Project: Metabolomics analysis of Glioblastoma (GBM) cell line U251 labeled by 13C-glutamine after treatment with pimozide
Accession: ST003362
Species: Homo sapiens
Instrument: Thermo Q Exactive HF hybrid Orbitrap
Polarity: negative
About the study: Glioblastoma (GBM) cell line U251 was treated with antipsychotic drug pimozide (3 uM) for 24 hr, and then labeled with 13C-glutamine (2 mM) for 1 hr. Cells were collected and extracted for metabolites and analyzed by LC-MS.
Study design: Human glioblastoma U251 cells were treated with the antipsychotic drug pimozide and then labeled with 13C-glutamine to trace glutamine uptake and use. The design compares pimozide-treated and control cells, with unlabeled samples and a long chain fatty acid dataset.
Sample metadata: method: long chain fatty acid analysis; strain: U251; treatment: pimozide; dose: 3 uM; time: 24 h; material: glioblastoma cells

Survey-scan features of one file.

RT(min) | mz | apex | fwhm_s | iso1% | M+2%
5.78 | 232.109 | 2.1e6 | 35 | - | -
5.79 | 311.150 | 4.3e5 | 3 | - | -
5.80 | 536.236 | 1.4e6 | 36 | 37 | -
5.80 | 512.191 | 4.1e5 | 33 | - | -
5.80 | 197.155 | 5.1e5 | 6 | 10 | -
5.81 | 241.145 | 1.8e6 | 6 | 15 | -
5.84 | 476.216 | 1.8e7 | 35 | 31 | -
5.84 | 329.245 | 4.2e6 | 6 | 19 | 3
5.84 | 343.260 | 3.0e6 | 6 | 19 | 3
5.85 | 478.222 | 8.8e5 | 35 | 12 | -
5.98 | 427.228 | 4.6e5 | 10 | - | -
5.98 | 253.145 | 9.1e5 | 14 | - | -
6.16 | 523.224 | 1.5e6 | 36 | - | -
6.21 | 522.221 | 4.6e6 | 36 | - | -
6.21 | 239.060 | 6.4e5 | 6 | - | -
6.27 | 303.145 | 4.0e5 | 10 | 18 | -
6.30 | 253.145 | 1.1e7 | 8 | 16 | -
6.30 | 209.155 | 2.6e6 | 8 | 14 | -
6.42 | 315.182 | 5.0e5 | 7 | 17 | -
6.49 | 429.081 | 4.5e5 | 4 | 28 | 6
6.55 | 243.161 | 2.1e6 | 5 | 14 | 2
6.62 | 209.155 | 4.3e5 | 4 | - | -
6.75 | 337.054 | 1.3e6 | 4 | 22 | 4
6.82 | 309.171 | 1.4e6 | 7 | 19 | -
6.82 | 348.276 | 2.3e6 | 9 | - | -
6.82 | 334.260 | 2.2e6 | 9 | - | -
6.84 | 335.264 | 4.2e5 | 9 | 14 | -
6.84 | 349.279 | 4.6e5 | 9 | - | -
6.85 | 429.081 | 1.0e6 | 4 | 28 | 7
6.87 | 447.091 | 5.2e6 | 5 | 28 | -
6.90 | 401.303 | 7.5e5 | 3 | 23 | 4
6.90 | 387.287 | 7.0e5 | 3 | 23 | 4
6.94 | 270.208 | 4.9e5 | 4 | - | -
6.94 | 207.140 | 6.8e6 | 9 | 15 | 1
7.17 | 445.187 | 7.4e6 | 7 | 26 | 5
7.17 | 431.172 | 6.3e6 | 6 | 26 | 5
7.18 | 273.092 | 3.9e5 | 7 | 21 | -
7.43 | 293.176 | 6.2e6 | 4 | 19 | 2
7.43 | 297.171 | 4.2e5 | 8 | - | -
7.43 | 215.166 | 4.2e5 | 4 | - | -
7.45 | 283.111 | 7.0e5 | 3 | 16 | -
7.46 | 426.968 | 1.4e6 | 3 | 10 | 4
7.46 | 411.232 | 5.9e5 | 3 | 17 | -
7.51 | 269.122 | 4.0e5 | 4 | - | -
7.52 | 499.350 | 5.0e5 | 3 | 31 | -
7.53 | 420.251 | 1.3e7 | 8 | 25 | 4
7.53 | 434.267 | 9.9e6 | 8 | 26 | -
7.53 | 374.245 | 7.7e6 | 8 | 23 | -
7.54 | 492.181 | 9.9e5 | 9 | - | -
7.54 | 417.251 | 4.6e5 | 8 | 25 | -
7.54 | 436.272 | 4.3e5 | 8 | 14 | -
7.54 | 437.241 | 1.2e6 | 9 | 24 | -
7.54 | 410.222 | 6.3e5 | 8 | - | -
7.54 | 431.172 | 4.7e5 | 7 | 28 | 6
7.54 | 445.187 | 4.6e5 | 7 | - | -
7.56 | 211.134 | 3.6e6 | 6 | 14 | -
7.66 | 527.357 | 4.2e5 | 3 | 29 | 8
7.69 | 257.176 | 4.2e5 | 4 | 16 | -
7.72 | 269.122 | 4.8e5 | 4 | 15 | -
7.73 | 239.129 | 2.3e6 | 6 | 14 | 1
7.73 | 541.242 | 4.1e5 | 3 | 26 | 8
7.77 | 412.319 | 1.6e6 | 3 | 25 | 4
7.77 | 447.135 | 1.5e6 | 4 | 21 | 4
7.82 | 445.187 | 4.7e5 | 13 | 27 | -
7.82 | 431.172 | 4.6e5 | 13 | - | -
7.89 | 195.140 | 4.7e5 | 6 | - | -
7.89 | 253.145 | 4.1e5 | 7 | 16 | -
7.93 | 309.171 | 1.3e6 | 6 | - | -
7.98 | 427.123 | 4.6e5 | 5 | 27 | -
8.03 | 395.245 | 7.8e5 | 4 | 25 | 4
8.07 | 506.190 | 4.4e5 | 6 | 32 | -
8.07 | 492.211 | 5.0e5 | 5 | 29 | 6
8.08 | 402.007 | 3.3e6 | 4 | 10 | 5
8.09 | 416.023 | 2.8e6 | 4 | 11 | -
8.09 | 243.160 | 6.0e5 | 4 | 15 | -
8.13 | 275.089 | 5.5e5 | 5 | - | -
8.14 | 281.176 | 4.3e5 | 5 | - | -
8.16 | 541.242 | 5.7e5 | 3 | 26 | 7
8.23 | 194.083 | 6.5e5 | 5 | 11 | -
8.35 | 215.166 | 4.7e5 | 4 | 14 | -
8.43 | 396.251 | 4.6e5 | 3 | 23 | 5
8.44 | 293.176 | 1.5e6 | 6 | 19 | 2
8.44 | 353.198 | 4.8e5 | 25 | 22 | -
8.48 | 343.213 | 4.9e5 | 4 | 20 | -
8.50 | 273.092 | 7.8e5 | 4 | 21 | 2
8.53 | 332.245 | 6.7e5 | 3 | 20 | 3
8.53 | 346.261 | 7.1e5 | 3 | - | -
8.55 | 255.197 | 7.1e5 | 5 | 16 | -
8.58 | 297.171 | 4.0e5 | 5 | - | -
8.59 | 249.151 | 4.0e5 | 4 | 14 | -
8.60 | 586.347 | 5.5e5 | 3 | 31 | 7
8.67 | 431.185 | 4.7e6 | 3 | 22 | 4
8.67 | 473.219 | 3.4e6 | 4 | 28 | 7
8.67 | 445.200 | 3.3e6 | 3 | 23 | 4
8.67 | 459.203 | 3.0e6 | 4 | 28 | 5
8.67 | 448.175 | 5.3e5 | 3 | 35 | 8
8.67 | 421.156 | 4.7e5 | 3 | 21 | 34
8.72 | 253.181 | 6.4e5 | 4 | 16 | -
8.74 | 601.324 | 6.2e5 | 3 | 32 | 8
8.81 | 468.237 | 1.3e6 | 4 | 22 | 5
8.83 | 512.300 | 2.7e6 | 3 | 26 | 7
8.83 | 526.315 | 2.1e6 | 3 | 27 | 7
8.84 | 543.258 | 4.5e5 | 3 | 27 | 8
8.94 | 540.295 | 1.3e6 | 3 | 27 | 6
8.97 | 615.317 | 3.9e5 | 3 | 30 | 8
9.07 | 536.300 | 5.6e5 | 3 | 28 | 6
9.07 | 550.316 | 4.2e5 | 3 | 29 | 7
9.07 | 536.237 | 6.3e5 | 3 | 34 | 5
9.08 | 424.248 | 6.8e5 | 2 | 23 | 4
9.10 | 492.237 | 4.2e5 | 4 | 26 | 6
9.14 | 567.259 | 1.2e6 | 3 | 29 | 6
9.15 | 509.301 | 4.8e5 | 3 | 26 | -
9.15 | 512.300 | 1.2e7 | 3 | 27 | 6
9.15 | 526.315 | 8.9e6 | 3 | 28 | 7
9.15 | 584.230 | 4.6e5 | 3 | 34 | 12
9.15 | 594.303 | 4.8e5 | 3 | 31 | 9
9.18 | 243.197 | 5.7e5 | 3 | 16 | 4
9.22 | 297.153 | 6.0e5 | 6 | 18 | -
9.24 | 468.237 | 1.6e6 | 4 | 24 | 4
9.25 | 543.258 | 5.9e5 | 3 | 26 | 7
9.25 | 556.327 | 3.9e5 | 3 | 29 | 7
9.26 | 536.237 | 9.0e5 | 3 | 32 | 6
9.35 | 536.300 | 2.2e6 | 3 | 29 | 5
9.35 | 550.315 | 1.6e6 | 3 | 29 | -
9.36 | 273.092 | 4.3e5 | 4 | 21 | -
9.37 | 474.200 | 1.4e6 | 3 | 31 | -
9.37 | 450.263 | 5.2e5 | 3 | 25 | 5
9.42 | 398.267 | 3.9e6 | 3 | 23 | 4
9.43 | 538.315 | 3.2e6 | 3 | 28 | 7
9.43 | 552.331 | 2.4e6 | 3 | 29 | 8
9.44 | 241.181 | 4.4e5 | 3 | 13 | -
9.46 | 492.237 | 8.8e5 | 3 | 26 | -
9.46 | 556.327 | 2.6e6 | 3 | 29 | 6
9.46 | 570.342 | 2.0e6 | 3 | 29 | 6
9.48 | 494.253 | 4.9e6 | 4 | 25 | 4
9.49 | 297.153 | 1.1e6 | 5 | - | -
9.50 | 567.259 | 2.1e6 | 3 | 28 | -
9.52 | 569.274 | 7.8e6 | 3 | 27 | 6
9.54 | 552.331 | 8.5e5 | 3 | 31 | -
9.54 | 538.315 | 1.2e6 | 3 | 28 | -
9.56 | 297.171 | 3.9e5 | 4 | - | -
9.58 | 279.139 | 4.2e5 | 3 | 20 | -
9.61 | 538.315 | 1.2e6 | 3 | 29 | -
9.61 | 552.331 | 8.6e5 | 3 | 30 | -
9.63 | 257.176 | 4.6e5 | 4 | 17 | -
9.65 | 195.140 | 5.2e5 | 3 | 14 | -
9.65 | 569.274 | 2.5e6 | 3 | 28 | 6
9.66 | 307.159 | 1.4e6 | 4 | - | -
9.66 | 297.153 | 1.3e6 | 6 | 18 | 4
9.67 | 450.263 | 2.0e6 | 3 | 25 | 5
9.69 | 243.197 | 6.7e5 | 3 | - | -
9.70 | 268.098 | 1.3e6 | 4 | 18 | 2
9.72 | 593.274 | 3.9e5 | 3 | 30 | 8
9.72 | 277.181 | 5.6e6 | 34 | 19 | 2
9.73 | 538.315 | 1.1e7 | 3 | 28 | 8
9.73 | 552.331 | 7.6e6 | 3 | 30 | 7
9.73 | 535.316 | 4.1e5 | 3 | 29 | 9
9.73 | 352.119 | 4.3e5 | 3 | 24 | -
9.73 | 620.320 | 4.4e5 | 3 | - | -
9.75 | 197.119 | 6.6e5 | 4 | 12 | -
9.77 | 479.338 | 4.7e5 | 3 | 32 | 6
9.77 | 371.256 | 3.9e5 | 3 | 21 | -
9.77 | 450.263 | 6.9e5 | 3 | 24 | 6
9.77 | 241.181 | 5.8e5 | 3 | 14 | -
9.77 | 493.354 | 4.8e5 | 3 | 33 | 6
9.81 | 313.181 | 8.6e5 | 3 | 22 | -
9.82 | 538.315 | 5.3e6 | 3 | 28 | 6
9.83 | 552.331 | 3.8e6 | 3 | 29 | 6
9.85 | 450.263 | 7.7e5 | 3 | 25 | 5
9.86 | 388.307 | 8.1e5 | 3 | 24 | 4
9.86 | 402.323 | 5.8e5 | 3 | 25 | -
9.86 | 337.202 | 4.9e5 | 3 | 21 | -
9.87 | 494.253 | 6.1e6 | 4 | 25 | -
9.89 | 479.242 | 8.2e5 | 3 | 25 | 6
9.91 | 569.274 | 8.3e6 | 3 | 28 | 7
9.91 | 271.228 | 6.1e5 | 3 | 18 | -
9.91 | 538.315 | 4.1e6 | 3 | 29 | -
9.91 | 552.331 | 2.9e6 | 3 | 29 | 8
9.91 | 758.468 | 4.5e5 | 2 | 39 | 10
9.93 | 265.148 | 4.1e7 | 5 | 14 | 4
9.93 | 531.303 | 7.2e5 | 4 | 29 | 14
9.93 | 540.329 | 9.4e5 | 3 | - | -
9.94 | 571.167 | 5.5e5 | 4 | 34 | -
9.94 | 526.315 | 1.2e6 | 3 | 27 | -
9.94 | 365.074 | 4.8e5 | 5 | 26 | 12
9.94 | 553.285 | 4.1e5 | 4 | - | -
9.94 | 313.079 | 1.2e6 | 3 | 26 | 15
9.94 | 333.136 | 6.9e5 | 6 | 14 | 5
9.94 | 347.152 | 4.0e5 | 6 | - | -
9.97 | 429.081 | 1.2e6 | 5 | 29 | -
10.01 | 277.145 | 1.8e6 | 3 | 17 | -
10.04 | 569.275 | 3.5e6 | 3 | 28 | -
10.05 | 564.332 | 5.0e5 | 3 | 30 | 6
10.07 | 593.274 | 5.5e5 | 3 | 32 | 10
10.07 | 185.155 | 6.2e5 | 4 | 13 | -
10.07 | 311.169 | 4.5e5 | 5 | 21 | 7
10.12 | 538.315 | 8.1e5 | 3 | - | -
10.13 | 552.331 | 5.6e5 | 3 | 21 | -
10.16 | 500.279 | 5.0e6 | 3 | 29 | 5
10.18 | 520.269 | 9.9e5 | 7 | 28 | 6
